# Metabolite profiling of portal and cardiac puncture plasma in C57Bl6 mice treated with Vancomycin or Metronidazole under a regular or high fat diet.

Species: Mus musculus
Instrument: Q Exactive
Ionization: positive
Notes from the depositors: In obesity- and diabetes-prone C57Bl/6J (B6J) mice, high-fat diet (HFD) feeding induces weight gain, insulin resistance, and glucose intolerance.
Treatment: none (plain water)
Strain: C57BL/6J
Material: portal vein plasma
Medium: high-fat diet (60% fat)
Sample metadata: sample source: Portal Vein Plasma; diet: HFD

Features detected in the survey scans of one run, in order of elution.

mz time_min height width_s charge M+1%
211.132 1.83 1.5e6 6 1 13
248.184 1.83 9.7e5 5 - -
81.069 1.83 8.6e5 1 - -
78.802 1.83 6.2e5 3 - -
494.293 1.83 5.5e5 4 - -
193.121 1.83 5.1e5 5 - -
125.059 1.83 5.0e5 2 - -
547.345 1.83 4.7e5 2 - -
399.198 1.83 3.4e5 3 - -
313.198 1.84 3.0e6 7 - -
136.021 1.84 2.3e6 3 - -
244.189 1.84 2.2e6 3 - -
408.220 1.84 1.4e6 4 - -
331.209 1.84 1.3e6 3 - -
448.250 1.84 1.2e6 4 1 36
611.245 1.84 1.2e6 5 1 42
293.133 1.84 1.2e6 3 - -
529.334 1.84 1.0e6 3 1 38
379.285 1.84 8.3e5 5 - -
167.106 1.84 8.0e5 3 - -
251.126 1.84 7.7e5 5 - -
257.162 1.84 6.7e5 3 - -
265.142 1.84 6.2e5 4 - -
232.161 1.84 3.7e5 4 - -
373.183 1.84 1.7e6 5 1 23
95.085 1.84 1.5e6 4 - -
405.208 1.84 9.5e5 5 - -
73.264 1.84 8.4e5 3 - -
302.157 1.84 6.6e5 5 - -
208.168 1.84 6.4e5 3 - -
227.182 1.84 5.4e5 3 - -
640.040 1.84 2.3e5 2 - -
231.157 1.85 2.6e6 5 - -
234.132 1.85 1.4e6 4 - -
480.277 1.85 7.4e5 4 - -
361.219 1.85 6.0e5 3 - -
277.141 1.85 4.7e5 2 - -
286.199 1.85 4.1e5 4 - -
268.160 1.85 2.2e5 5 - -
494.188 1.85 2.2e5 7 - -
311.123 1.85 1.8e6 2 - -
81.069 1.85 1.1e6 3 - -
346.256 1.85 1.1e6 3 - -
445.240 1.85 8.7e5 4 - -
239.147 1.85 8.4e5 9 - -
371.180 1.85 7.7e5 2 - -
133.100 1.85 7.0e5 2 - -
243.140 1.85 4.7e5 4 - -
223.095 1.85 4.6e5 2 - -
207.100 1.85 4.1e5 4 - -
478.194 1.86 2.6e6 3 1 27
404.204 1.86 2.1e6 3 - -
323.181 1.86 1.4e6 3 - -
359.167 1.86 9.8e5 5 - -
317.193 1.86 8.9e5 3 - -
151.111 1.86 6.7e5 2 - -
536.339 1.86 5.1e5 3 - -
480.210 1.86 4.2e5 3 - -
263.126 1.86 3.7e5 3 - -
341.191 1.86 2.7e6 3 1 24
299.183 1.86 2.3e6 8 - -
197.116 1.86 2.0e6 7 - -
345.188 1.86 8.6e5 5 - -
179.106 1.86 7.6e5 3 - -
157.121 1.86 6.4e5 3 - -
345.151 1.86 6.1e5 2 - -
266.005 1.86 4.1e5 3 - -
447.292 1.86 3.6e5 2 - -
174.112 1.86 2.0e5 2 - -
242.137 1.87 2.8e6 4 - -
243.194 1.87 9.9e5 4 - -
420.220 1.87 9.3e5 3 - -
111.043 1.87 8.1e5 2 - -
211.095 1.87 7.7e5 4 - -
394.204 1.87 7.4e5 3 - -
250.163 1.87 6.7e5 2 - -
378.354 1.87 5.6e5 1 - -
391.266 1.87 5.1e5 2 - -
192.137 1.87 4.7e5 2 - -
282.276 1.87 3.9e5 1 - -
374.140 1.87 1.3e6 2 - -
364.339 1.87 1.1e6 2 - -
251.162 1.87 7.5e5 3 - -
129.054 1.87 5.7e5 2 - -
139.111 1.87 5.3e5 1 - -
228.122 1.88 1.0e6 6 - -
70.010 1.88 6.3e5 1 - -
483.292 1.88 5.3e5 1 - -
347.313 1.88 4.9e5 2 - -
323.083 1.88 4.5e5 2 - -
221.077 1.88 2.3e5 1 - -
304.210 1.88 2.2e6 3 1 26
239.126 1.88 2.0e6 9 - -
183.101 1.88 1.7e6 9 - -
309.165 1.88 1.4e6 3 - -
190.106 1.88 1.2e6 3 - -
181.085 1.88 1.1e6 5 - -
270.176 1.88 1.0e6 2 - -
332.240 1.88 9.7e5 3 - -
165.090 1.88 8.4e5 3 - -
325.115 1.88 7.3e5 5 - -
625.260 1.88 7.2e5 4 - -
212.090 1.88 5.6e5 2 - -
115.038 1.88 5.5e5 2 - -
310.059 1.88 4.9e5 2 - -
93.069 1.88 4.8e5 2 - -
234.140 1.88 4.8e5 2 - -
380.188 1.88 4.2e5 2 - -
272.147 1.88 3.9e5 3 - -
354.333 1.88 3.5e5 2 - -
121.064 1.88 1.6e6 3 - -
595.251 1.88 1.4e6 3 1 43
163.074 1.88 1.3e6 3 - -
214.106 1.88 1.2e6 4 - -
279.017 1.88 9.9e5 3 - -
501.303 1.88 9.7e5 3 1 43
331.172 1.88 7.5e5 3 - -
71.794 1.88 7.1e5 2 - -
350.323 1.88 6.1e5 2 - -
217.142 1.88 5.6e5 3 - -
145.049 1.88 5.3e5 2 - -
85.027 1.88 4.9e5 2 - -
452.246 1.88 4.6e5 3 - -
442.203 1.88 4.2e5 2 - -
205.121 1.88 4.2e5 3 - -
100.075 1.88 4.0e5 2 - -
640.027 1.88 3.8e5 4 - -
83.084 1.88 3.6e5 2 - -
203.103 1.88 2.2e5 2 - -
200.135 1.88 2.0e5 1 - -
203.090 1.89 1.5e6 6 - -
226.106 1.89 1.1e6 2 - -
441.245 1.89 6.1e5 3 - -
431.224 1.89 5.7e5 3 - -
487.287 1.89 5.4e5 1 - -
264.168 1.89 4.8e5 2 - -
160.005 1.89 4.7e5 3 - -
361.173 1.89 3.6e5 2 - -
315.131 1.89 2.5e6 4 1 17
149.059 1.89 2.0e6 3 - -
261.204 1.89 9.8e5 2 - -
158.153 1.89 8.5e5 2 - -
95.049 1.89 8.0e5 3 - -
283.092 1.89 7.7e5 1 - -
319.282 1.89 7.5e5 2 - -
272.184 1.89 7.3e5 2 - -
255.120 1.89 7.2e5 2 - -
85.028 1.89 6.2e5 1 - -
249.204 1.89 5.5e5 2 - -
343.149 1.89 5.0e5 2 - -
403.193 1.89 2.3e5 2 - -
492.210 1.90 1.4e6 3 1 18
336.308 1.90 1.1e6 2 - -
258.205 1.90 8.5e5 2 - -
440.308 1.90 6.7e5 2 - -
219.121 1.90 6.6e5 3 - -
599.245 1.90 6.3e5 2 - -
358.145 1.90 5.7e5 2 - -
101.023 1.90 5.0e5 2 - -
344.277 1.90 4.1e5 1 - -
191.163 1.90 4.0e5 2 - -
107.048 1.90 2.6e5 4 - -
167.069 1.90 2.6e6 4 - -
232.153 1.90 1.4e6 2 - -
209.077 1.90 1.3e6 2 - -
631.270 1.90 7.4e5 2 - -
210.111 1.90 7.0e5 2 - -
317.157 1.90 6.5e5 2 - -
352.318 1.90 5.9e5 3 - -
256.116 1.90 2.7e5 4 - -
210.119 1.90 2.4e5 3 - -
121.100 1.90 2.1e5 2 - -
71.085 1.90 2.0e5 2 - -
81.069 1.91 2.7e6 2 - -
105.069 1.91 2.5e6 2 - -
118.064 1.91 2.1e6 3 - -
237.147 1.91 2.0e6 3 - -
258.168 1.91 2.0e6 2 - -
313.160 1.91 1.5e6 2 - -
125.059 1.91 1.3e6 2 - -
79.054 1.91 1.1e6 3 - -
359.203 1.91 8.5e5 3 - -
97.064 1.91 8.0e5 2 - -
273.148 1.91 7.8e5 2 - -
647.153 1.91 6.4e5 3 - -
459.256 1.91 6.3e5 6 - -
166.085 1.91 5.5e5 3 - -
235.092 1.91 2.4e5 2 - -
432.182 1.91 2.7e6 2 1 23
414.171 1.91 2.4e6 2 1 27
273.155 1.91 2.4e6 2 - -
133.064 1.91 1.1e6 3 - -
191.106 1.91 9.2e5 5 - -
731.521 1.91 5.8e5 1 - -
209.116 1.92 2.1e6 6 - -
303.178 1.92 1.3e6 4 - -
149.095 1.92 1.1e6 2 - -
299.146 1.92 8.8e5 2 - -
247.189 1.92 8.3e5 2 - -
408.365 1.92 7.2e5 2 - -
